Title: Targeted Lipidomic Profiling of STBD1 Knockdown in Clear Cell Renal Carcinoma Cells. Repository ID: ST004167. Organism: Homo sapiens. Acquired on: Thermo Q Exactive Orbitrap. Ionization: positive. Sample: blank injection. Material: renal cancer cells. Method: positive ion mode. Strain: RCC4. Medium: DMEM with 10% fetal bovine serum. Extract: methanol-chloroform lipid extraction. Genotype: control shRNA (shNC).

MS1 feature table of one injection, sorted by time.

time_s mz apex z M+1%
114 392.2927 2.4e5 1 30
114 480.3085 2.3e5 - -
114 394.3528 1.1e5 - -
114 344.3159 9.7e4 - -
114 228.1957 6.9e4 - -
114 480.4638 6.0e4 - -
114 415.3892 5.1e4 - -
114 399.3943 4.6e4 - -
114 599.3047 4.5e4 - -
114 414.3690 4.5e4 - -
114 601.3346 4.1e4 - -
114 658.4064 4.0e4 - -
114 527.5345 3.9e4 - -
116 509.3345 2.6e5 1 28
116 636.4234 1.7e5 1 33
116 396.3585 1.0e5 - -
116 348.2872 9.1e4 - -
116 469.3414 8.1e4 - -
116 341.3047 7.2e4 - -
116 676.3127 6.2e4 - -
116 388.3783 5.6e4 - -
116 584.4736 5.4e4 1 37
116 413.4101 4.5e4 - -
116 287.1405 4.1e4 - -
116 584.3293 3.2e4 - -
116 206.1903 2.1e4 - -
118 724.4105 4.1e5 1 42
118 668.3479 3.8e5 1 38
118 696.3800 3.5e5 1 32
118 700.3140 2.2e5 1 28
118 486.3461 2.0e5 - -
118 390.2766 1.9e5 - -
118 531.3157 1.8e5 1 27
118 344.3522 1.7e5 1 35
118 372.3472 1.7e5 1 20
118 710.3947 1.6e5 1 32
118 508.3037 1.1e5 - -
118 526.3148 9.2e4 - -
118 498.3706 8.6e4 - -
118 695.3586 8.5e4 - -
